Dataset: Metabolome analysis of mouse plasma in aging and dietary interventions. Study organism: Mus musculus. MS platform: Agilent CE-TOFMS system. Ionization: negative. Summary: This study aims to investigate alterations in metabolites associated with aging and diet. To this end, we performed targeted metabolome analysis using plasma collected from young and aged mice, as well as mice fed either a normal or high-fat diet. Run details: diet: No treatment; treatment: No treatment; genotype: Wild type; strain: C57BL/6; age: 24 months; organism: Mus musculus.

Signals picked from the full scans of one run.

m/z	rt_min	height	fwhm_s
682.022	24.43	1.8e3	19
118.553	24.44	1.8e3	7
137.048	24.44	1.8e3	25
61.090	24.45	3.1e3	6
121.747	24.45	1.5e3	5
58.941	24.46	4.6e3	9
118.705	24.46	1.9e3	4
61.154	24.47	2.4e3	7
118.578	24.47	1.8e3	12
59.979	24.48	1.3e4	5
96.974	24.48	1.8e3	73
121.542	24.48	1.7e3	5
60.695	24.49	3.3e3	7
118.256	24.49	2.0e3	6
106.025	24.49	1.7e3	7
60.537	24.50	3.8e3	6
118.933	24.50	1.8e3	15
124.040	24.50	1.5e3	9
106.021	24.52	1.8e3	40
61.582	24.52	1.6e3	6
58.816	24.53	4.3e3	5
60.564	24.54	3.6e3	7
137.048	24.54	1.6e3	7
92.133	24.55	8.8e3	8
58.785	24.55	4.0e3	7
121.651	24.55	1.6e3	5
96.970	24.56	1.8e3	4
61.692	24.56	1.5e3	5
118.250	24.57	2.0e3	7
121.766	24.57	1.5e3	7
120.486	24.58	4.0e3	5
58.543	24.58	2.9e3	3
60.827	24.58	2.6e3	4
92.420	24.61	2.2e3	5
121.458	24.61	1.9e3	5
120.588	24.62	3.7e3	7
60.428	24.63	4.4e3	6
60.587	24.63	3.5e3	5
119.893	24.64	7.6e3	7
60.501	24.64	3.9e3	7
60.167	24.65	6.9e3	5
58.785	24.65	4.4e3	5
120.237	24.66	6.5e3	6
120.275	24.66	5.6e3	9
92.214	24.66	3.7e3	8
123.990	24.66	1.8e3	13
120.921	24.67	2.5e3	5
61.209	24.67	2.2e3	6
118.883	24.67	1.7e3	9
60.773	24.68	3.0e3	6
144.991	24.68	2.2e3	41
118.934	24.68	1.9e3	5
121.664	24.68	1.6e3	5
121.805	24.68	1.5e3	7
59.983	24.69	1.4e4	13
118.464	24.69	2.1e3	7
59.801	24.71	1.0e4	5
121.580	24.71	1.9e3	5
92.147	24.72	9.1e3	6
124.040	24.72	1.5e3	8
60.185	24.73	6.8e3	49
60.361	24.73	4.8e3	5
121.343	24.73	2.0e3	10
121.856	24.73	1.4e3	4
58.736	24.74	4.0e3	9
92.392	24.74	2.4e3	9
119.989	24.75	6.3e3	4
118.705	24.75	1.8e3	4
137.048	24.75	1.7e3	13
61.610	24.75	1.6e3	4
682.023	24.76	2.1e3	76
118.819	24.76	1.6e3	7
58.834	24.77	4.2e3	5
60.954	24.78	2.5e3	7
60.610	24.81	3.4e3	5
120.690	24.82	3.3e3	5
121.625	24.82	1.6e3	6
59.846	24.83	9.1e3	5
60.094	24.84	9.6e3	6
92.133	24.84	9.2e3	15
118.756	24.84	1.6e3	8
58.942	24.85	4.5e3	5
60.474	24.85	4.1e3	5
118.432	24.85	2.0e3	4
61.720	24.85	1.5e3	9
119.879	24.86	7.9e3	6
120.997	24.86	2.4e3	7
514.284	24.87	3.6e3	25
120.882	24.87	2.8e3	8
61.291	24.87	2.1e3	8
60.166	24.88	7.0e3	17
92.504	24.88	1.7e3	11
58.919	24.89	4.1e3	7
61.090	24.89	3.1e3	8
60.863	24.89	2.6e3	7
61.774	24.89	1.5e3	7
137.044	24.91	1.7e3	7
120.333	24.92	4.9e3	6
121.240	24.92	2.3e3	5
61.542	24.94	1.8e3	5
60.320	24.95	5.3e3	8
58.727	24.95	4.1e3	7
61.482	24.95	1.8e3	5
60.185	24.96	6.7e3	11
60.203	24.96	6.4e3	9
92.224	24.96	3.8e3	6
118.256	24.96	2.1e3	7
121.522	24.96	1.8e3	5
120.946	24.97	2.6e3	7
123.990	24.97	1.5e3	7
119.988	24.98	6.3e3	5
194.989	24.98	1.6e3	7
121.497	24.99	1.8e3	7
92.191	25.01	4.0e3	20
92.336	25.01	2.7e3	6
144.996	25.01	1.6e3	7
61.445	25.02	1.8e3	8
61.528	25.04	1.9e3	5
137.048	25.04	1.6e3	9
58.537	25.06	2.8e3	6
92.470	25.06	1.9e3	5
60.455	25.07	4.4e3	10
58.981	25.07	4.1e3	7
60.900	25.07	2.7e3	4
118.148	25.07	2.1e3	3
118.616	25.07	1.9e3	11
118.940	25.08	2.0e3	7
119.924	25.10	7.2e3	7
77.024	25.10	2.7e3	4
61.573	25.10	1.7e3	5
60.094	25.11	9.9e3	5
60.193	25.12	6.9e3	6
121.305	25.12	2.2e3	7
60.813	25.13	2.8e3	9
121.516	25.13	1.9e3	5
137.044	25.13	1.7e3	5
60.166	25.15	7.0e3	5
121.169	25.16	2.5e3	7
118.959	25.16	1.8e3	7
119.931	25.17	7.3e3	8
61.637	25.18	1.6e3	9
59.950	25.20	7.2e3	5
119.982	25.21	6.6e3	4
118.717	25.21	1.8e3	9
124.045	25.21	1.5e3	9
59.945	25.22	7.8e3	14
123.990	25.23	1.7e3	13
180.030	25.24	1.1e4	38
92.163	25.24	4.8e3	7
92.213	25.24	4.3e3	5
58.839	25.25	4.3e3	9
122.047	25.25	3.0e3	8
361.074	25.25	1.6e3	31
58.767	25.26	4.1e3	7
61.094	25.26	3.1e3	4
144.996	25.26	1.7e3	8
60.646	25.27	3.4e3	3
61.350	25.27	2.1e3	5
180.081	25.27	2.0e3	48
61.373	25.27	2.0e3	7
118.635	25.27	1.8e3	5
61.619	25.28	1.6e3	3
58.830	25.30	4.3e3	5
194.984	25.30	2.0e3	35
92.133	25.31	9.0e3	14
60.248	25.31	5.8e3	6
60.900	25.31	2.8e3	7
118.566	25.31	1.8e3	5
60.148	25.32	7.6e3	11
60.185	25.32	6.8e3	15
58.741	25.32	4.5e3	5
58.906	25.32	4.1e3	7
58.643	25.32	3.8e3	7
118.934	25.32	1.7e3	6
61.109	25.34	2.7e3	7
61.628	25.34	1.5e3	3
118.927	25.35	1.9e3	7
144.991	25.35	1.8e3	11
120.626	25.36	3.5e3	4
60.918	25.36	2.5e3	7
119.989	25.37	6.7e3	7
61.245	25.37	2.2e3	7
121.561	25.37	1.7e3	5
60.877	25.38	2.7e3	8
61.596	25.38	1.7e3	7
60.202	25.40	6.5e3	4
58.972	25.40	4.2e3	3
61.090	25.40	3.4e3	10
118.123	25.40	1.9e3	3
92.147	25.41	9.0e3	4
58.856	25.41	4.3e3	9
92.191	25.41	3.9e3	5
58.607	25.41	3.5e3	9
137.048	25.41	1.7e3	14
120.678	25.42	3.4e3	5
61.450	25.42	1.8e3	6
120.703	25.43	3.1e3	5
121.818	25.43	1.5e3	5
120.972	25.44	2.5e3	5
61.313	25.44	2.2e3	6
